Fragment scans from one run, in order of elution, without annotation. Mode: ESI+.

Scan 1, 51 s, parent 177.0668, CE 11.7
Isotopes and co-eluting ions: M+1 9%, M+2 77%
Peak m/z | Intensity
101.016 | 38
101.963 | 4
102.012 | 9
103.035 | 3
107.041 | 27
109.073 | 3
114.088 | 2
117.990 | 4
118.990 | 6
119.026 | 100
119.976 | 5
119.992 | 2
120.029 | 6
121.022 | 19
123.036 | 7
123.081 | 2
131.047 | 3
135.052 | 5
135.077 | 2
137.066 | 3
141.048 | 5
142.043 | 2
145.032 | 4
159.053 | 2
159.075 | 2
160.051 | 5
160.092 | 2
177.066 | 4

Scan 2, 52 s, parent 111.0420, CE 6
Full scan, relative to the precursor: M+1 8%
Peak m/z | Intensity
111.042 | 100
111.079 | 15

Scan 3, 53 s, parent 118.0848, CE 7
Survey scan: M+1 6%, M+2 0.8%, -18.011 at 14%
Peak m/z | Intensity
102.034 | 3
118.085 | 100

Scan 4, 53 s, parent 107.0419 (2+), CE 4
Peak m/z | Intensity
109.100 | 100
109.293 | 50

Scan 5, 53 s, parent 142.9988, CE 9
Peak m/z | Intensity
111.044 | 100
112.059 | 44
115.085 | 34
118.061 | 79
142.997 | 93

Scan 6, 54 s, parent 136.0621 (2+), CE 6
Peak m/z | Intensity
107.542 | 27
108.044 | 10
109.062 | 16
109.085 | 2
110.058 | 14
119.033 | 24
134.113 | 11
136.058 | 100
138.062 | 7

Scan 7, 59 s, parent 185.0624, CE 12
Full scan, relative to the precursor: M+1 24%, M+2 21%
Peak m/z | Intensity
102.930 | 1
102.953 | 2
107.041 | 9
114.984 | 2
126.970 | 1
127.022 | 100
128.022 | 26
128.948 | 2
128.962 | 2
129.022 | 4
143.956 | 2
143.994 | 2

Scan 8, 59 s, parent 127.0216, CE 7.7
Peak m/z | Intensity
107.040 | 100
109.099 | 44
110.004 | 43
112.011 | 44

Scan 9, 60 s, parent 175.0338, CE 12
Peak m/z | Intensity
100.029 | 2
100.930 | 4
100.954 | 12
101.016 | 7
106.990 | 2
112.966 | 4
113.962 | 5
114.942 | 1
114.982 | 8
115.017 | 3
115.978 | 2
116.947 | 3
116.993 | 100
117.952 | 1
117.993 | 21
118.991 | 5
119.025 | 20
126.992 | 2
131.972 | 3
133.926 | 21
133.982 | 1
135.927 | 4
138.981 | 2
139.057 | 1
143.002 | 3
143.977 | 3
157.070 | 2
175.033 | 2

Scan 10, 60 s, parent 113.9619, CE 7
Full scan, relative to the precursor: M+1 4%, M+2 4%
Peak m/z | Intensity
112.953 | 12
112.965 | 7
113.962 | 100
114.012 | 7
114.062 | 5

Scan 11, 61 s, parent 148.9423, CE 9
Peak m/z | Intensity
100.052 | 54
100.953 | 12
100.989 | 4
101.961 | 20
103.035 | 2
105.962 | 2
106.953 | 13
107.042 | 98
107.928 | 15
108.960 | 8
109.073 | 24
112.966 | 63
114.014 | 10
115.947 | 8
116.967 | 11
117.997 | 11
118.964 | 9
120.041 | 12
129.968 | 30
129.991 | 33
130.014 | 21
130.884 | 24
130.931 | 8
130.975 | 78
131.925 | 22
131.985 | 21
132.884 | 19
148.943 | 100

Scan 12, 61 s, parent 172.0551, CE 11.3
Peak m/z | Intensity
100.954 | 8
112.967 | 43
113.962 | 81
114.014 | 100
114.946 | 22
114.960 | 4
114.983 | 15
115.014 | 14
116.009 | 4
116.993 | 8
117.019 | 3
126.965 | 13
127.004 | 2
128.962 | 4
128.998 | 3
129.991 | 16
130.935 | 3
130.977 | 74
131.927 | 95
131.981 | 4
132.927 | 5
139.058 | 3
139.984 | 12
140.052 | 4
142.943 | 3
144.978 | 3
154.965 | 4
155.969 | 3

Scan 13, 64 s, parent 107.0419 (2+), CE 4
Peak m/z | Intensity
108.044 | 36
108.063 | 39
108.079 | 100

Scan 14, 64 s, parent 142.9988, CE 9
Peak m/z | Intensity
109.027 | 94
126.052 | 100
126.064 | 25

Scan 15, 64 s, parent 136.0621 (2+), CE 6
Peak m/z | Intensity
135.051 | 68
136.033 | 37
136.069 | 15
137.022 | 100
137.070 | 22

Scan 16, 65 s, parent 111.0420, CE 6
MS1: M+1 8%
Peak m/z | Intensity
111.042 | 100
111.078 | 15
111.367 | 2

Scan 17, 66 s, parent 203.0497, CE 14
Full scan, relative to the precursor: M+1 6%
Peak m/z | Intensity
143.027 | 13
143.079 | 2
144.032 | 6
144.044 | 2
166.042 | 1
203.050 | 100

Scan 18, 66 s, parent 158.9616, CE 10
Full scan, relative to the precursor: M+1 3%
Peak m/z | Intensity
102.089 | 67
103.053 | 91
114.055 | 100
131.054 | 51
132.065 | 100

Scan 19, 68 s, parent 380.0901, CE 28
Peak m/z | Intensity
104.990 | 46
106.950 | 17
108.044 | 14
109.073 | 58
122.035 | 27
136.073 | 21
137.080 | 19
143.029 | 45
150.091 | 27
151.083 | 14
158.960 | 91
175.014 | 14
184.903 | 12
190.080 | 12
200.970 | 63
209.088 | 12
217.064 | 65
222.953 | 30
244.102 | 13
247.821 | 17
252.072 | 14
259.093 | 42
260.047 | 29
261.086 | 19
336.121 | 42
344.131 | 18
347.089 | 38
380.092 | 100

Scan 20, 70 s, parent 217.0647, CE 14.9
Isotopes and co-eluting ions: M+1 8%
Peak m/z | Intensity
102.994 | 34
103.019 | 55
111.076 | 37
112.045 | 45
114.983 | 46
118.992 | 14
131.023 | 43
133.048 | 23
139.055 | 12
157.005 | 77
159.049 | 10
160.939 | 8
164.080 | 27
175.051 | 30
198.067 | 33
200.102 | 34
217.065 | 100

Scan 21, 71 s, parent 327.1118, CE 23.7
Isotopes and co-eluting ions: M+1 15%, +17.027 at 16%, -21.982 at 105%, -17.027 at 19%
Peak m/z | Intensity
111.975 | 24
113.019 | 82
119.006 | 21
123.040 | 17
128.066 | 18
129.052 | 17
140.068 | 74
157.065 | 13
158.080 | 40
162.049 | 14
164.067 | 100
176.066 | 52
177.075 | 20
178.082 | 17
206.084 | 19
211.071 | 14
212.975 | 13
213.003 | 23
236.088 | 70
237.082 | 50
242.097 | 32
244.086 | 24
265.058 | 15
272.107 | 24
290.120 | 85
308.124 | 28
310.128 | 20
327.112 | 87

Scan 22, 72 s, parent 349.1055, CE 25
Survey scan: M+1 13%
Peak m/z | Intensity
108.044 | 9
111.045 | 10
113.997 | 9
122.057 | 13
137.067 | 9
138.054 | 6
150.054 | 7
151.021 | 7
168.064 | 16
169.044 | 7
179.066 | 10
185.037 | 15
186.070 | 9
191.003 | 6
193.130 | 9
214.091 | 10
225.069 | 7
239.102 | 9
259.125 | 9
277.046 | 8
287.109 | 11
292.061 | 7
300.107 | 16
302.139 | 6
330.116 | 7
331.145 | 12
332.111 | 7
349.106 | 100

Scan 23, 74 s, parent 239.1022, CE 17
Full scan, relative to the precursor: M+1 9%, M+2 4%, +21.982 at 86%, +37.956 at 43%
Peak m/z | Intensity
100.073 | 1
102.088 | 2
104.989 | 1
108.033 | 1
109.072 | 1
112.099 | 6
113.102 | 1
114.089 | 2
120.007 | 1
128.092 | 6
129.094 | 1
131.115 | 33
132.117 | 2
141.137 | 1
143.034 | 1
143.117 | 3
152.035 | 8
157.131 | 1
164.034 | 1
166.080 | 1
178.048 | 1
190.096 | 1
192.052 | 2
195.074 | 1
196.073 | 1
221.090 | 3
237.089 | 2
239.102 | 100

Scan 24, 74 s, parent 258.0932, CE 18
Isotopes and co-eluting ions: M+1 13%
Peak m/z | Intensity
108.042 | 6
110.059 | 1
111.042 | 1
112.035 | 2
112.047 | 2
112.956 | 1
114.065 | 1
124.039 | 1
127.035 | 1
136.037 | 1
141.953 | 1
143.994 | 1
145.061 | 1
146.078 | 1
152.065 | 1
158.971 | 2
166.043 | 1
167.058 | 1
168.063 | 18
169.094 | 1
176.092 | 1
181.979 | 2
198.072 | 2
198.096 | 2
212.085 | 3
217.064 | 2
240.093 | 2
258.093 | 100

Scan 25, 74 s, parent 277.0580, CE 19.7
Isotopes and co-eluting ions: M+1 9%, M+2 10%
Peak m/z | Intensity
100.073 | 8
107.058 | 16
108.040 | 70
109.940 | 16
112.088 | 16
114.051 | 42
114.073 | 51
133.072 | 12
135.088 | 14
143.087 | 7
151.085 | 25
161.067 | 23
161.093 | 3
169.002 | 16
169.093 | 57
177.107 | 5
180.981 | 21
186.966 | 10
195.113 | 29
216.976 | 27
218.096 | 28
229.110 | 28
259.165 | 31
277.060 | 100

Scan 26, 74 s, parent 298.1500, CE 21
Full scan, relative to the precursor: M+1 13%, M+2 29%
Peak m/z | Intensity
115.960 | 13
121.061 | 100
135.007 | 23
136.033 | 19
143.038 | 11
148.984 | 24
150.087 | 11
152.067 | 24
162.073 | 26
166.072 | 19
167.066 | 14
179.078 | 15
180.062 | 27
184.066 | 16
194.073 | 15
208.093 | 22
218.024 | 11
219.116 | 16
234.070 | 15
239.014 | 31
239.101 | 98
240.014 | 13
261.116 | 33
264.117 | 14
267.126 | 11
270.074 | 15
282.129 | 50
284.091 | 43

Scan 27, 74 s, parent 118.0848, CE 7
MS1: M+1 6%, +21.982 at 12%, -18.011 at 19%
Peak m/z | Intensity
101.018 | 1
118.085 | 100

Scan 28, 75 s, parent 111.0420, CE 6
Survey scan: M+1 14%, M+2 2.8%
Peak m/z | Intensity
110.059 | 3
110.070 | 4
111.042 | 100
111.077 | 3

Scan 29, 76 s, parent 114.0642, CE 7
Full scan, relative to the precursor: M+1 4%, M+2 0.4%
Peak m/z | Intensity
114.064 | 100
114.104 | 1

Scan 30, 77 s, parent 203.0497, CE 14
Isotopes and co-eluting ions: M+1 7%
Peak m/z | Intensity
102.943 | 3
113.973 | 6
114.014 | 11
115.050 | 15
115.062 | 5
116.971 | 10
118.065 | 6
130.976 | 11
143.026 | 7
143.068 | 9
144.021 | 16
145.028 | 7
146.036 | 8
146.054 | 15
157.064 | 21
157.089 | 3
158.080 | 4
163.030 | 10
203.049 | 100

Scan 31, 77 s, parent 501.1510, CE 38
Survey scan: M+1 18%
Peak m/z | Intensity
100.077 | 35
103.984 | 21
114.063 | 55
137.054 | 31
143.084 | 28
187.970 | 26
196.038 | 14
203.049 | 10
206.047 | 11
227.106 | 27
230.921 | 19
239.099 | 33
258.997 | 29
261.081 | 78
263.071 | 30
278.123 | 16
289.116 | 10
291.936 | 33
300.079 | 33
306.111 | 28
317.078 | 12
324.150 | 24
326.077 | 23
333.108 | 8
338.111 | 42
340.966 | 9
388.132 | 21
501.149 | 100

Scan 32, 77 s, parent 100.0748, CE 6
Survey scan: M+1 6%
Peak m/z | Intensity
100.074 | 100

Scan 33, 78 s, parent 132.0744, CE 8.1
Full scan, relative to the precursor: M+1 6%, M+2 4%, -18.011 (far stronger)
Peak m/z | Intensity
105.035 | 1
113.068 | 2
114.062 | 7
115.016 | 1
130.060 | 6
132.074 | 100

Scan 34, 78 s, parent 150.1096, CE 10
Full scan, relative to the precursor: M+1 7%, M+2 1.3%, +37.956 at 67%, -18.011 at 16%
Peak m/z | Intensity
104.051 | 3
106.005 | 1
108.042 | 33
109.045 | 5
110.058 | 5
111.038 | 1
111.061 | 1
114.089 | 3
122.058 | 1
123.088 | 2
131.929 | 2
132.100 | 22
133.028 | 1
133.103 | 4
134.055 | 2
135.024 | 1
150.110 | 100

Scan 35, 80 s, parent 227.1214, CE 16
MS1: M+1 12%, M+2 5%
Peak m/z | Intensity
114.064 | 100
115.067 | 6
127.021 | 1

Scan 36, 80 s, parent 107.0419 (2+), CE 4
Peak m/z | Intensity
109.082 | 100

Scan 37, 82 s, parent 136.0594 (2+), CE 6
Peak m/z | Intensity
107.040 | 3
108.040 | 7
110.033 | 6
117.035 | 6
119.032 | 13
119.043 | 7
121.036 | 5
123.067 | 5
136.059 | 100
137.646 | 1

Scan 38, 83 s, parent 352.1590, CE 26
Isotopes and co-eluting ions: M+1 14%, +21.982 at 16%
Peak m/z | Intensity
100.074 | 10
108.042 | 13
110.059 | 6
111.040 | 7
114.064 | 100
118.918 | 9
130.991 | 6
131.114 | 16
140.104 | 6
152.034 | 6
164.082 | 10
167.067 | 8
171.146 | 7
181.057 | 6
192.053 | 6
196.078 | 7
197.055 | 13
212.111 | 11
213.089 | 9
220.078 | 7
230.088 | 6
233.086 | 9
239.102 | 95
240.106 | 7
244.927 | 7
317.141 | 7
334.132 | 6
335.120 | 6

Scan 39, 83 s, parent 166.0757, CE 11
Peak m/z | Intensity
103.052 | 10
104.055 | 2
107.047 | 4
108.042 | 6
120.078 | 100
121.082 | 7
122.069 | 2
124.048 | 5
131.047 | 4
139.094 | 1
149.044 | 5

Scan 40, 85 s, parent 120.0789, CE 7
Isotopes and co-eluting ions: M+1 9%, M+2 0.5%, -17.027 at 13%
Peak m/z | Intensity
101.013 | 1
102.041 | 1
103.052 | 14
104.053 | 1
120.078 | 100

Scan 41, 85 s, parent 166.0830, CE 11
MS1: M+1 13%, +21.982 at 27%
Peak m/z | Intensity
103.052 | 10
104.056 | 1
107.047 | 5
108.011 | 1
108.041 | 3
120.079 | 100
121.081 | 7
124.047 | 4
149.044 | 3
150.053 | 2
166.081 | 6

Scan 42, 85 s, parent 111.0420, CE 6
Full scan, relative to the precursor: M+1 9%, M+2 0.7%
Peak m/z | Intensity
110.069 | 2
110.970 | 2
111.042 | 100
111.077 | 10
111.088 | 7

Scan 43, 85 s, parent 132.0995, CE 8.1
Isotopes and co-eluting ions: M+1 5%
Peak m/z | Intensity
114.013 | 9
114.066 | 10
114.122 | 17
115.072 | 9
117.058 | 3
132.100 | 100

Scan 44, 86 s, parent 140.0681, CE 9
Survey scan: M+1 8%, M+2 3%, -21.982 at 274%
Peak m/z | Intensity
100.074 | 3
106.026 | 2
108.042 | 3
110.057 | 6
121.036 | 5
122.020 | 6
122.038 | 2
122.056 | 2
123.049 | 5
124.039 | 2
140.068 | 100

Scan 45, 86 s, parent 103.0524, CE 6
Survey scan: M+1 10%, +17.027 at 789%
Peak m/z | Intensity
102.020 | 2
102.045 | 11
102.091 | 1
103.052 | 100

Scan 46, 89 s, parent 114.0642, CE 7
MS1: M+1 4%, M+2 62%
Peak m/z | Intensity
113.962 | 4
114.064 | 100

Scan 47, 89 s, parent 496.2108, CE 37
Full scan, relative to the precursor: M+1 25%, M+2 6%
Peak m/z | Intensity
136.110 | 16
140.069 | 17
153.067 | 14
162.072 | 17
169.062 | 15
181.061 | 100
188.090 | 21
189.086 | 26
201.085 | 13
213.087 | 28
215.099 | 13
223.030 | 19
225.089 | 30
227.065 | 13
230.081 | 14
239.067 | 31
239.107 | 13
241.082 | 40
243.098 | 20
257.076 | 17
257.107 | 15
259.088 | 13
271.091 | 26
272.096 | 14
273.106 | 30
283.090 | 15
285.107 | 15
289.100 | 35

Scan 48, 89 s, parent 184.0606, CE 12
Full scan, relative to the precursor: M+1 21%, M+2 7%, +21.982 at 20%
Peak m/z | Intensity
100.932 | 1
100.953 | 2
102.966 | 1
104.105 | 100
105.108 | 5
106.116 | 1
107.041 | 5
107.083 | 3
112.038 | 1
123.052 | 1
124.047 | 1
124.074 | 2
125.057 | 1
127.022 | 7
139.052 | 1
142.040 | 1
142.083 | 1
142.997 | 1
155.099 | 2
170.029 | 1
184.061 | 52

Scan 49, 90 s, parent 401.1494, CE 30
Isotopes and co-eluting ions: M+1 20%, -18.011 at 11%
Peak m/z | Intensity
100.073 | 10
116.106 | 8
119.057 | 10
120.993 | 7
121.097 | 6
131.047 | 6
138.051 | 9
145.066 | 6
161.068 | 37
162.077 | 5
175.086 | 9
193.075 | 6
195.026 | 8
211.984 | 6
215.082 | 5
216.061 | 6
220.076 | 9
222.091 | 16
239.096 | 70
240.097 | 8
264.108 | 6
281.113 | 6
309.100 | 9
310.110 | 13
311.118 | 23
322.127 | 8
341.129 | 6
401.148 | 100

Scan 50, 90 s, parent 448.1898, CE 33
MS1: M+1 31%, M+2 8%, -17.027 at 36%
Peak m/z | Intensity
107.047 | 100
108.050 | 11
121.062 | 11
133.067 | 8
137.056 | 15
143.046 | 10
151.073 | 8
152.077 | 7
160.047 | 7
161.067 | 8
175.073 | 28
176.075 | 8
178.083 | 7
211.061 | 6
225.075 | 15
235.073 | 11
237.086 | 36
238.089 | 6
243.097 | 12
256.100 | 8
266.091 | 9
269.113 | 47
270.113 | 11
286.104 | 7
287.118 | 7
302.115 | 11
304.100 | 8
383.032 | 6

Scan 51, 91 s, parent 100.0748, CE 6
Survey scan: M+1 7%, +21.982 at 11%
Peak m/z | Intensity
100.020 | 6
100.036 | 5
100.074 | 100
100.110 | 19

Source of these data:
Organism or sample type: Homo sapiens
Mass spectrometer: Agilent 6550 QTOF
Clinical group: unexplained infertility
Material: follicular fluid
Method: RPLC positive mode
Sample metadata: sample source: Follicular fluid; fertility status: UI
Study: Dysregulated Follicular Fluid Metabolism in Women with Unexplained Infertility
